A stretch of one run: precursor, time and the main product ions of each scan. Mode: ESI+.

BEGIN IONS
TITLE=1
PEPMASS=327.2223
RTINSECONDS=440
327.222 999
232.872 166
95.085 153
142.988 142
163.080 140
97.065 127
252.090 127
116.051 123
310.342 121
311.320 121
131.090 115
197.009 115
220.876 115
139.023 114
193.191 110
269.140 108
177.163 106
325.209 104
198.185 102
313.213 100
228.894 98
156.890 97
219.200 97
284.202 97
98.956 95
172.952 95
247.125 95
230.859 93
140.992 91
263.864 91
247.050 89
142.893 87
143.138 87
242.825 87
245.054 87
136.932 85
END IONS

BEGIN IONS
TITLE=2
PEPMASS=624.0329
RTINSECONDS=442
622.029 999
540.005 122
184.072 63
477.989 60
558.016 45
455.988 38
393.970 37
624.032 35
541.006 33
475.993 31
415.970 30
413.974 28
331.953 25
END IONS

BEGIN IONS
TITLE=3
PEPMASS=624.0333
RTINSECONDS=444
622.028 999
540.005 129
184.073 97
477.988 52
558.014 48
475.994 39
455.986 37
393.967 34
331.952 29
624.031 27
351.959 21
END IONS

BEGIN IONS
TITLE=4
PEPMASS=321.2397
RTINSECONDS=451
147.115 999
293.098 932
171.922 874
321.238 866
292.101 849
207.042 624
192.968 616
307.926 599
109.081 541
190.140 500
118.920 491
216.974 483
172.992 474
201.161 474
221.046 474
215.898 466
253.122 466
137.029 458
188.925 458
216.179 450
245.062 441
309.900 441
136.058 425
174.948 425
229.892 425
237.127 425
278.898 425
305.249 425
147.139 408
239.933 408
267.111 408
268.845 408
296.975 408
319.305 408
121.102 400
245.825 400
END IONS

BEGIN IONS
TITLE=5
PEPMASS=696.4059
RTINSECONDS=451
511.396 999
184.074 499
512.402 280
171.099 242
341.305 159
227.126 152
245.144 123
123.113 116
172.108 107
189.108 101
125.096 95
354.300 90
97.102 89
526.314 89
412.143 87
227.158 84
212.129 76
303.058 76
340.307 74
194.116 73
109.099 71
267.269 71
653.000 71
210.079 66
296.143 66
447.964 66
523.349 65
153.093 64
183.056 64
346.346 63
98.103 61
107.079 60
190.201 60
524.505 60
217.153 59
513.400 59
END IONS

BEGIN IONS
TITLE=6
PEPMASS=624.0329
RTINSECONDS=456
622.029 999
540.006 129
477.987 63
558.016 39
475.992 32
393.969 32
624.033 30
455.989 29
413.978 25
END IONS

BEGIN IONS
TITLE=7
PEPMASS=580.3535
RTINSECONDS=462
395.347 999
396.349 350
155.008 233
173.018 140
321.310 137
408.343 118
397.354 85
98.984 69
106.048 63
322.313 55
475.310 50
377.336 46
363.341 44
184.070 39
409.348 39
109.099 38
260.051 37
149.128 36
491.232 34
125.094 33
303.301 31
191.178 30
123.115 28
111.115 28
135.114 28
156.014 26
301.136 26
362.339 26
186.015 25
476.311 25
168.952 25
409.861 23
475.233 23
228.974 23
321.360 22
END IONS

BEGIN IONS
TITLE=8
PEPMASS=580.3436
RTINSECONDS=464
395.340 999
396.342 283
155.006 200
173.016 164
408.334 158
321.305 126
98.981 120
397.344 76
109.096 51
475.305 45
95.082 41
322.309 40
149.126 39
106.046 38
409.340 36
156.014 30
168.003 27
491.222 27
121.095 25
135.118 25
476.310 25
377.337 24
459.228 22
121.993 22
163.142 22
260.045 22
150.942 21
112.118 21
207.007 20
323.315 20
END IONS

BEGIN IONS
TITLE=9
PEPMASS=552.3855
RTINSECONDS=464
184.067 999
552.386 211
104.104 193
185.071 101
211.909 94
285.947 87
229.920 67
369.329 66
534.377 58
224.976 55
105.108 53
273.949 44
124.996 44
150.941 41
260.961 40
449.301 40
209.928 39
370.330 35
276.953 35
535.373 33
210.934 33
201.866 32
206.939 32
245.962 32
341.290 32
104.128 32
228.935 31
93.070 31
202.943 31
492.363 31
214.935 30
155.003 30
188.918 30
380.302 30
195.167 30
244.947 29
END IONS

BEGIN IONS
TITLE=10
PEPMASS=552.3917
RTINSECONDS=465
184.070 999
104.105 272
552.389 160
534.380 114
229.924 104
369.329 70
370.327 70
285.950 70
202.934 68
255.935 63
242.950 60
212.927 53
124.997 49
186.075 46
211.912 45
228.935 44
247.936 44
209.931 40
258.106 38
185.930 35
314.813 35
184.105 34
185.077 33
191.095 33
341.298 33
169.022 32
263.013 32
295.991 32
183.818 31
161.127 31
166.060 31
104.002 30
518.183 30
224.965 29
240.955 29
170.917 29
END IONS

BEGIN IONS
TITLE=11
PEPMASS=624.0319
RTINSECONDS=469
622.029 999
540.005 143
477.989 68
558.016 48
393.971 41
475.991 35
455.986 34
624.034 30
413.976 24
541.005 23
END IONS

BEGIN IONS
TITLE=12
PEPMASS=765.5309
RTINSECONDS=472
765.530 999
184.072 195
422.848 108
303.174 96
505.379 96
361.933 73
329.834 71
269.227 70
193.126 68
343.062 68
285.274 67
419.922 67
405.086 66
349.123 65
367.018 65
467.376 65
495.354 65
245.115 64
345.175 64
392.672 64
124.999 62
141.091 61
162.112 61
305.201 61
368.142 60
474.549 60
500.948 60
551.834 60
152.814 59
458.816 59
550.700 59
142.026 58
440.715 58
442.750 58
498.478 58
383.077 57
END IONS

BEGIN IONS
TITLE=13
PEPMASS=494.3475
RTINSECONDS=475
322.338 999
323.342 290
340.349 270
494.344 197
476.335 132
155.007 85
420.311 75
341.350 75
324.343 59
285.165 48
303.175 47
143.033 41
267.154 41
421.309 37
124.994 34
98.981 31
198.053 30
321.184 29
457.920 25
227.015 24
184.069 23
195.977 23
146.061 22
390.393 22
133.926 22
313.269 22
268.158 21
149.052 20
362.185 20
END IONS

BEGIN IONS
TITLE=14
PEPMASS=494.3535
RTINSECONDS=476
322.342 999
340.353 286
323.344 242
494.353 136
476.340 90
155.007 70
341.354 63
420.317 60
324.349 35
477.343 32
98.983 32
142.025 24
END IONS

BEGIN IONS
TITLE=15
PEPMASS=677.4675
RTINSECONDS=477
677.470 999
184.069 910
538.308 71
363.283 65
166.082 65
117.071 63
109.098 62
217.942 59
294.834 59
609.547 59
125.061 58
167.973 58
186.073 58
540.973 58
133.100 57
162.987 57
166.062 57
508.367 57
556.239 57
104.101 56
335.126 56
158.899 55
272.041 55
124.998 54
313.267 54
301.199 53
457.219 53
477.340 53
495.406 53
333.885 52
354.292 52
380.346 52
622.012 52
229.037 52
451.212 52
334.732 51
END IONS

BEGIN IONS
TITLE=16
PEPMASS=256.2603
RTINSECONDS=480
256.260 999
102.090 251
192.873 144
115.963 103
116.105 102
158.152 83
230.875 81
157.977 78
186.181 77
156.136 67
132.966 65
145.957 65
96.093 61
165.073 59
185.882 59
117.976 58
103.090 57
232.883 57
232.862 56
189.999 55
150.941 54
210.880 54
97.097 53
165.832 53
179.107 53
218.148 53
212.234 50
228.932 50
196.111 49
174.854 48
128.056 47
155.855 47
141.974 46
158.995 46
174.897 46
144.131 45
END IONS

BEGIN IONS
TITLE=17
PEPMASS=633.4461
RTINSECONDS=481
633.445 999
184.073 195
228.154 58
122.103 56
180.071 56
203.024 56
155.010 53
329.207 51
341.319 51
107.103 50
230.940 49
327.235 49
371.323 49
104.106 48
329.247 48
534.416 47
316.953 46
335.247 46
573.436 46
589.166 46
162.909 45
344.186 45
239.051 44
359.182 44
375.656 44
562.272 44
142.170 44
158.905 44
353.263 44
400.166 44
446.375 44
454.191 44
493.386 44
545.023 44
151.105 43
193.025 43
END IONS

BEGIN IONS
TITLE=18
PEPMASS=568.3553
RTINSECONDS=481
383.347 999
384.348 245
155.009 240
173.015 234
98.984 168
341.174 137
312.998 124
184.073 123
211.127 121
326.019 111
201.184 108
264.758 108
93.944 105
259.071 103
181.091 102
347.183 100
361.166 98
171.119 97
321.213 97
202.119 95
309.314 95
315.161 95
396.337 95
109.101 94
187.105 94
256.260 94
397.338 94
135.111 92
205.128 92
168.180 90
254.075 90
308.663 90
428.096 90
116.996 89
260.153 89
317.190 89
END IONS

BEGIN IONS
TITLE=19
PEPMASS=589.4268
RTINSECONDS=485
589.425 999
301.138 240
353.276 235
307.300 215
304.257 207
213.989 142
447.653 140
203.088 136
138.041 132
192.908 132
305.262 132
125.021 130
188.996 128
569.237 128
295.186 126
404.119 126
129.101 124
311.010 124
312.969 122
312.994 122
261.845 120
287.238 120
190.135 118
478.344 118
201.068 116
309.152 116
368.116 116
423.024 116
468.081 116
219.898 114
562.099 114
136.058 112
201.114 112
309.277 112
368.833 112
496.828 112
END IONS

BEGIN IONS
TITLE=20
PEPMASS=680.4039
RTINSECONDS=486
495.397 999
184.071 771
496.399 583
353.259 141
109.101 132
341.306 121
155.106 95
242.139 91
497.403 86
678.457 79
354.295 74
229.139 73
495.476 59
267.262 55
243.134 52
309.108 47
349.234 46
185.073 43
110.104 40
156.112 40
196.169 39
369.289 39
409.221 38
526.303 38
495.822 36
95.090 36
497.329 35
154.123 35
520.422 35
564.418 34
465.932 33
113.924 33
155.006 33
165.164 33
367.924 32
109.051 32
END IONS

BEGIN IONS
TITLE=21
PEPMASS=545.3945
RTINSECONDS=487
545.394 999
499.311 138
347.757 70
516.405 65
138.070 64
424.209 64
351.116 62
477.222 62
500.324 61
245.985 60
313.205 60
344.953 60
276.933 59
493.994 59
293.021 56
332.218 55
464.084 55
507.361 55
207.996 54
284.905 54
184.912 53
284.939 53
359.923 53
112.048 52
334.246 52
113.001 51
207.014 51
245.087 51
445.254 50
501.325 50
211.063 49
213.932 49
221.191 49
429.029 49
135.117 48
149.088 48
END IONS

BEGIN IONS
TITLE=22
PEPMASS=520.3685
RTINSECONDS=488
348.358 999
366.368 522
349.361 333
520.369 262
446.330 214
155.009 121
367.369 120
502.359 82
124.015 65
447.335 63
184.073 59
174.988 54
251.045 49
350.366 46
98.981 45
266.277 44
239.109 43
148.935 38
109.105 37
399.254 37
419.213 35
474.310 34
140.064 33
237.063 33
281.757 33
339.210 33
325.312 33
420.781 33
72.910 32
367.246 32
458.243 32
197.061 31
236.232 31
277.121 31
364.258 31
105.063 30
END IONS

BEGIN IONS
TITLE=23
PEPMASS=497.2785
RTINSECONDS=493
497.277 999
441.217 268
442.221 185
184.072 168
322.343 114
339.983 86
137.044 84
181.163 80
189.040 80
386.157 80
443.311 79
174.901 76
309.214 76
330.994 74
421.251 74
152.152 73
229.907 73
258.117 73
106.084 72
177.113 72
441.809 70
402.095 69
112.995 68
370.136 68
383.217 68
252.047 66
294.264 66
323.322 66
475.138 66
169.041 64
302.156 64
104.105 63
180.967 63
201.942 63
236.011 63
427.069 63
END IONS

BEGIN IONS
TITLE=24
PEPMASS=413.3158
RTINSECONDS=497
413.318 999
159.115 115
143.028 66
317.171 60
174.014 57
370.273 56
107.082 55
386.473 52
79.073 51
187.007 51
109.098 51
203.896 51
210.053 51
371.168 51
130.081 50
136.965 49
156.998 49
196.971 49
403.163 49
266.987 48
312.891 48
313.275 48
360.047 48
344.122 46
131.981 46
155.989 46
352.073 46
342.296 45
353.858 45
141.950 44
322.336 44
174.786 43
287.798 43
141.068 42
212.138 42
296.204 42
END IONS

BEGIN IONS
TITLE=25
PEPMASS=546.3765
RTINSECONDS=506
374.368 999
392.377 398
546.376 257
375.371 220
393.380 135
184.069 109
528.363 86
381.272 83
411.196 81
97.103 78
318.776 77
472.338 76
202.791 74
155.007 72
236.231 71
183.900 68
462.230 67
376.373 66
98.983 65
180.177 65
109.095 63
223.943 62
121.058 61
403.222 61
374.420 58
529.367 58
158.965 58
222.215 58
133.062 57
263.241 57
287.268 57
413.230 57
111.040 56
219.017 56
248.199 55
275.268 55
END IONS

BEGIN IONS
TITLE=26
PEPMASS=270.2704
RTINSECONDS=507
270.271 999
116.102 114
160.976 109
148.966 88
212.932 73
142.071 62
198.102 61
130.119 60
197.132 59
242.077 59
93.068 59
169.010 59
267.971 59
135.968 58
157.989 58
173.131 58
209.089 55
116.983 54
146.106 54
227.175 54
217.027 53
181.049 52
186.931 52
229.151 51
256.087 51
109.093 50
133.103 50
230.157 50
266.061 50
154.938 49
208.124 49
229.238 49
265.248 49
147.071 48
156.177 48
252.261 48
END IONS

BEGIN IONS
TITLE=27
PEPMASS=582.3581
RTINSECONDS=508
397.355 999
398.359 240
410.350 130
173.016 126
155.006 123
98.979 93
525.166 52
411.355 47
106.044 47
477.320 43
184.068 39
323.322 39
469.093 39
526.169 32
196.033 30
109.098 30
399.361 27
213.919 26
397.196 25
397.412 25
167.998 23
397.275 23
74.991 23
557.998 22
357.047 21
517.661 21
107.080 21
175.006 21
149.132 21
324.333 21
478.325 20
END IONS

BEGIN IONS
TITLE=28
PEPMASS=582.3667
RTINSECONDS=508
397.361 999
398.363 352
410.353 205
155.008 195
173.017 190
106.047 73
477.326 67
399.369 60
98.982 47
109.098 35
186.016 33
364.353 29
125.131 27
411.363 27
123.114 26
97.098 23
301.138 23
111.113 23
305.312 22
279.149 21
174.023 21
END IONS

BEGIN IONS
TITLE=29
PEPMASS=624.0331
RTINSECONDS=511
622.029 999
540.005 117
477.988 51
558.017 41
393.972 37
413.976 36
475.995 31
455.987 28
415.972 27
624.036 26
541.010 24
331.953 21
END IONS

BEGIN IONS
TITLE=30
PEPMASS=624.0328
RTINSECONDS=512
622.029 999
540.006 127
477.988 61
558.014 43
475.991 40
393.972 36
624.034 33
455.986 30
541.007 26
413.975 24
END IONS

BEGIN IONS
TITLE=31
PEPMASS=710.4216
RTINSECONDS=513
525.411 999
184.074 569
526.414 564
185.114 220
527.418 186
385.168 167
203.140 157
125.094 151
204.092 130
235.041 129
257.087 128
308.100 125
383.175 112
341.300 106
382.166 100
346.126 92
104.105 91
266.092 91
323.923 90
421.272 88
286.061 87
525.516 87
166.998 86
259.156 86
459.131 86
367.210 85
423.020 81
359.125 80
92.882 79
301.104 79
341.870 79
256.813 78
336.211 78
111.115 76
325.104 76
482.197 76
END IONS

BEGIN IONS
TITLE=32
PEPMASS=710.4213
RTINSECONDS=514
184.072 999
526.420 309
525.415 294
69.983 126
708.522 123
382.158 116
185.118 114
587.127 101
708.480 101
272.154 96
135.078 95
138.055 94
251.931 93
204.104 92
171.972 89
271.169 88
249.005 87
249.259 85
482.393 84
162.042 83
250.183 83
309.176 82
363.250 81
339.218 78
478.372 78
382.269 77
389.653 77
125.000 76
185.076 76
186.070 76
157.125 75
341.300 75
363.178 75
558.302 75
347.880 73
520.126 73
END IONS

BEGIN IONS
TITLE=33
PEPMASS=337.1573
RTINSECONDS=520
170.991 999
184.981 759
185.006 654
188.999 620
174.984 448
225.032 421
156.975 407
152.993 400
199.019 379
142.995 377
168.974 375
181.021 368
179.030 361
154.998 326
165.016 321
164.989 315
139.002 296
186.986 282
198.998 282
172.985 280
191.003 273
144.988 271
166.993 264
167.002 262
130.996 259
203.016 254
140.986 252
169.005 252
223.021 250
153.019 241
205.021 236
226.040 231
182.992 225
163.007 213
148.985 208
158.971 204
END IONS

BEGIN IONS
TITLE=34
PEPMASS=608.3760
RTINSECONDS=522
423.369 999
155.006 396
173.015 349
436.365 335
424.378 300
184.068 270
257.042 221
349.337 200
325.203 145
340.341 122
338.214 120
235.246 119
191.181 114
331.321 110
606.341 110
504.118 109
124.117 107
247.199 107
112.118 106
321.220 106
363.351 106
139.109 104
153.120 104
305.256 104
346.989 104
362.370 102
365.259 102
425.376 102
186.030 101
445.231 101
97.095 99
98.982 99
145.089 99
158.012 99
246.783 99
352.237 99
END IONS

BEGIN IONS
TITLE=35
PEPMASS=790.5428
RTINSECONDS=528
184.072 999
605.540 488
606.547 316
339.286 260
95.084 232
341.304 166
372.272 147
113.155 144
213.034 134
455.928 131
607.434 129
413.218 125
111.115 123
163.152 123
265.240 123
355.232 123
263.123 121
449.377 116
493.394 116
595.360 116
261.144 114
507.395 114
636.778 114
415.180 112
295.069 110
421.233 110
289.175 109
352.278 109
121.099 107
210.200 107
274.958 107
351.245 107
186.130 105
395.062 105
437.984 105
620.050 105
END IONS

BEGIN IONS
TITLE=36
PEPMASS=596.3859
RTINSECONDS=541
411.378 999
412.382 569
424.371 164
413.380 157
197.106 146
290.238 141
319.310 137
179.104 132
185.078 130
198.865 130
283.150 128
333.244 126
106.046 123
410.763 123
327.191 121
226.168 117
255.020 117
254.925 116
117.088 114
330.146 114
388.995 112
395.075 112
577.184 110
278.023 108
530.009 108
594.407 108
276.986 107
277.691 107
365.056 107
137.128 105
321.231 105
289.998 103
337.335 103
98.981 101
125.122 101
147.120 101
END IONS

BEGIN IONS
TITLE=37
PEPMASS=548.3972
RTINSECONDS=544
376.387 999
394.397 360
377.390 263
548.396 234
530.385 95
155.008 94
474.362 73
395.401 67
378.396 52
142.022 41
98.983 39
295.189 33
475.365 27
531.393 25
END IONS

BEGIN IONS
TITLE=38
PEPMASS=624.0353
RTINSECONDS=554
622.029 999
540.005 150
477.988 56
558.015 51
475.993 42
393.971 35
624.034 34
455.986 32
415.974 28
413.975 24
331.955 22
END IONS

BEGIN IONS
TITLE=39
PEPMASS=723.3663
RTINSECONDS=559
184.071 999
264.268 651
204.086 519
138.055 465
278.999 338
186.077 336
422.058 302
265.271 232
252.266 211
185.075 202
281.003 201
168.065 188
181.998 180
157.050 176
144.064 170
394.220 163
518.502 155
537.497 155
272.257 152
232.970 142
641.863 135
536.496 134
519.489 131
135.942 129
220.998 124
339.203 122
284.124 119
720.322 119
329.008 118
239.007 114
260.008 114
320.026 114
367.136 113
440.070 113
456.148 113
421.047 111
END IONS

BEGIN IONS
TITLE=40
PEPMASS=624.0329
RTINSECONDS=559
622.029 999
540.005 141
477.989 58
558.013 55
475.993 36
455.987 31
413.976 30
393.970 28
624.034 25
415.971 23
331.951 22
END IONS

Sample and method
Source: Homo sapiens
Acquired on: maXis
Preparation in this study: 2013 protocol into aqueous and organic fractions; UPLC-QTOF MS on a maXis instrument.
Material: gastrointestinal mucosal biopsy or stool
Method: organic extract, maXis
Project: Human dataset
Tags: Human, Gastrointestinal tract
Repository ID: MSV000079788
